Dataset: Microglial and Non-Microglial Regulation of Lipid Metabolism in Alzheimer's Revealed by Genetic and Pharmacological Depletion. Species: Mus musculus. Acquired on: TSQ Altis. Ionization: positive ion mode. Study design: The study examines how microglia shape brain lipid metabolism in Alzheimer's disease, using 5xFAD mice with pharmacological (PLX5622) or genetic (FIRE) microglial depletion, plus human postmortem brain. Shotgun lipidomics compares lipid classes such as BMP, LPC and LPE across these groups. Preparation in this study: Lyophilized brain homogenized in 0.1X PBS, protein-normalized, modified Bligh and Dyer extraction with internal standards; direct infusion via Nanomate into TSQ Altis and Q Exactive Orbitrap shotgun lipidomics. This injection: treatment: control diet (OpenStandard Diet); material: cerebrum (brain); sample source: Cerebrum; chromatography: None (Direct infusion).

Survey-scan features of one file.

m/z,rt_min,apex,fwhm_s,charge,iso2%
965.9,0.99,2.7e5,6,-,-
906.9,0.99,2.6e5,58,1,-
962.3,0.99,2.1e5,22,-,-
637.5,0.99,1.8e5,14,-,-
613.5,0.99,1.7e5,15,-,-
612.0,0.99,1.5e5,30,-,-
955.9,1.00,2.6e5,9,-,-
603.6,1.00,2.6e5,9,-,-
904.7,1.00,2.4e5,21,-,-
931.6,1.00,2.4e5,14,-,-
948.4,1.00,2.4e5,14,-,-
604.3,1.00,2.4e5,67,-,-
953.1,1.00,1.9e5,7,-,-
613.0,1.00,1.8e5,7,-,-
750.5,1.02,1.0e6,15,-,-
949.4,1.02,2.5e5,9,-,-
865.1,1.02,2.5e5,19,-,-
973.7,1.02,2.4e5,47,-,-
887.8,1.02,2.2e5,26,-,-
912.1,1.02,2.1e5,6,-,-
733.9,1.02,2.0e5,11,-,-
714.1,1.02,1.9e5,12,-,-
642.8,1.02,1.7e5,46,-,-
635.7,1.02,1.6e5,22,-,-
635.2,1.03,2.9e5,10,-,-
654.7,1.03,2.8e5,7,1,-
874.1,1.03,2.4e5,49,-,-
601.7,1.03,2.3e5,10,-,-
994.4,1.03,2.2e5,25,-,-
713.0,1.03,2.1e5,20,-,-
634.2,1.03,1.9e5,8,-,-
954.9,1.03,1.8e5,7,-,-
657.4,1.04,2.5e5,19,-,-
894.0,1.04,2.4e5,6,-,-
656.6,1.04,1.5e5,18,-,-
641.0,1.04,1.3e5,9,-,-
668.0,1.06,3.0e5,14,-,-
891.4,1.06,2.4e5,15,-,-
988.6,1.06,2.4e5,10,-,-
871.1,1.06,2.2e5,6,-,-
625.4,1.06,2.0e5,38,-,-
940.1,1.06,2.0e5,16,-,-
969.4,1.07,2.7e5,7,-,-
916.3,1.07,2.1e5,5,-,-
945.1,1.07,1.9e5,10,-,-
914.2,1.08,3.0e5,6,-,-
716.7,1.08,3.0e5,20,-,-
885.4,1.08,2.0e5,6,-,-
995.9,1.08,1.5e5,4,-,-
826.4,1.10,3.8e5,24,-,-
884.0,1.10,3.4e5,20,-,-
882.2,1.10,3.0e5,4,-,-
901.6,1.10,2.7e5,38,-,-
918.1,1.10,2.6e5,6,-,-
665.5,1.10,2.4e5,14,-,-
938.7,1.10,2.3e5,25,-,-
945.9,1.10,2.3e5,24,-,-
703.2,1.10,2.3e5,17,-,-
721.8,1.10,1.9e5,10,-,-
921.5,1.11,2.7e5,25,-,-
618.7,1.11,1.8e5,18,-,-
625.1,1.11,1.8e5,12,-,-
657.8,1.11,1.8e5,6,-,-
636.2,1.11,1.5e5,6,-,-
644.6,1.11,1.3e5,42,-,-
945.5,1.12,2.9e5,55,-,-
929.3,1.12,2.9e5,4,-,-
928.5,1.12,2.8e5,68,-,-
949.9,1.12,2.7e5,29,-,-
623.2,1.12,2.4e5,6,-,-
961.8,1.12,2.4e5,53,-,-
927.6,1.12,2.1e5,13,-,-
999.6,1.12,9.6e4,7,-,-
746.8,1.14,6.2e5,9,-,-
846.9,1.14,3.1e5,9,-,-
858.4,1.14,3.0e5,21,-,-
667.0,1.14,2.9e5,8,-,-
951.9,1.14,2.8e5,22,-,-
883.1,1.14,2.6e5,10,-,-
990.7,1.14,2.4e5,42,-,-
615.7,1.14,2.2e5,20,-,-
999.0,1.14,1.9e5,4,-,-
981.8,1.14,1.9e5,12,-,-
917.3,1.14,1.9e5,26,-,-
600.8,1.14,1.6e5,14,-,-
607.0,1.15,2.3e5,16,-,-
935.2,1.15,2.2e5,11,-,-
662.5,1.15,1.7e5,10,-,-
605.2,1.15,1.6e5,8,-,-
614.1,1.15,1.4e5,20,-,-
872.9,1.16,3.2e5,12,-,-
687.7,1.16,3.0e5,71,-,-
942.8,1.16,2.7e5,22,-,-
713.5,1.16,2.5e5,17,-,-
751.8,1.18,3.2e5,7,-,-
875.4,1.18,3.0e5,22,-,-
726.4,1.18,2.7e5,6,-,-
676.9,1.18,2.6e5,34,-,-
929.7,1.18,2.4e5,5,-,-
985.5,1.18,2.2e5,34,-,-
678.6,1.18,1.8e5,9,-,-
616.1,1.18,1.4e5,10,-,-
612.4,1.18,1.3e5,16,-,-
746.6,1.19,1.0e6,12,-,-
877.7,1.19,2.8e5,38,-,-
894.4,1.19,2.6e5,14,-,-
989.7,1.19,2.6e5,10,-,-
951.3,1.19,2.5e5,26,-,-
987.2,1.19,2.3e5,25,-,-
868.2,1.19,2.1e5,10,-,-
929.0,1.19,2.0e5,5,-,-
715.2,1.19,1.3e5,6,-,-
826.7,1.20,4.0e5,8,-,-
869.0,1.20,2.8e5,10,-,-
948.6,1.20,2.3e5,19,-,-
957.5,1.20,2.3e5,15,-,-
880.1,1.20,2.0e5,22,-,-
617.3,1.20,1.8e5,26,-,-
625.9,1.20,1.5e5,11,-,-
612.9,1.20,1.3e5,10,-,-
748.7,1.22,8.8e5,7,-,-
728.2,1.22,3.1e5,13,-,-
670.5,1.22,3.0e5,10,1,-
727.2,1.22,2.8e5,14,-,-
872.0,1.22,2.2e5,6,-,-
613.7,1.22,1.8e5,22,-,-
607.5,1.22,1.2e5,9,-,-
860.6,1.23,4.6e5,18,-,-
750.9,1.23,4.2e5,13,-,-
635.3,1.23,1.7e5,10,-,-
923.6,1.24,2.7e5,42,-,-
604.7,1.24,1.7e5,5,-,-
615.0,1.24,1.6e5,18,-,-
977.9,1.26,2.6e5,30,1,-
941.8,1.26,2.4e5,23,-,-
948.0,1.26,2.1e5,13,-,-
897.7,1.27,3.5e5,28,-,-
937.7,1.27,3.2e5,10,-,-
930.7,1.27,2.8e5,28,-,-
913.2,1.27,2.7e5,5,-,-
984.4,1.27,2.5e5,20,-,-
927.9,1.27,2.4e5,11,-,-
643.0,1.27,1.2e5,8,-,-
984.0,1.28,2.9e5,20,-,-
962.4,1.28,2.5e5,19,-,-
935.8,1.28,2.3e5,14,-,-
988.4,1.28,2.1e5,7,-,-
993.5,1.28,2.1e5,14,-,-
910.1,1.28,2.0e5,28,-,-
656.3,1.28,1.9e5,7,-,-
642.1,1.28,1.5e5,30,-,-
651.6,1.30,3.1e5,6,-,-
729.8,1.30,2.9e5,11,-,-
917.7,1.30,2.5e5,36,-,-
983.0,1.30,2.5e5,26,-,-
689.7,1.30,2.4e5,15,-,-
950.3,1.30,2.4e5,55,-,-
719.5,1.30,2.4e5,7,-,-
667.4,1.30,2.3e5,33,-,-
927.0,1.30,2.2e5,28,-,-
997.9,1.30,1.9e5,7,-,-
647.9,1.30,1.8e5,14,-,-
609.1,1.30,1.6e5,19,-,-
617.6,1.30,1.4e5,15,-,-
999.6,1.30,1.2e5,6,-,-
892.6,1.31,3.7e5,35,1,-
971.5,1.31,3.5e5,14,-,-
895.3,1.31,3.1e5,19,-,-
888.7,1.31,2.8e5,15,-,-
983.5,1.31,2.5e5,55,-,-
852.8,1.31,2.3e5,6,-,-
990.9,1.31,2.2e5,10,-,-
919.4,1.31,2.2e5,30,-,-
633.1,1.31,2.1e5,9,-,-
940.1,1.31,2.0e5,4,-,-
639.0,1.31,1.9e5,28,-,-
655.5,1.31,1.9e5,28,-,-
685.2,1.31,1.7e5,26,-,-
902.5,1.32,4.1e5,11,-,-
624.5,1.32,3.7e5,40,-,-
878.6,1.32,3.3e5,29,-,-
872.5,1.32,2.6e5,10,-,-
958.5,1.32,2.4e5,42,-,-
978.4,1.32,2.4e5,15,-,-
930.6,1.32,2.3e5,18,-,-
677.4,1.32,2.3e5,35,-,-
995.1,1.32,2.2e5,14,-,-
955.8,1.32,2.0e5,14,-,-
862.0,1.32,1.9e5,8,-,-
608.5,1.32,1.7e5,6,-,-
666.1,1.32,1.5e5,25,-,-
672.4,1.32,1.4e5,12,-,-
628.6,1.32,1.3e5,11,-,-
704.1,1.34,3.0e5,8,-,-
865.5,1.34,2.7e5,45,-,-
908.3,1.34,2.7e5,14,-,-
941.5,1.34,2.5e5,42,1,-
964.0,1.34,2.4e5,22,-,-
825.3,1.34,2.4e5,6,-,-
706.2,1.34,2.2e5,6,-,-
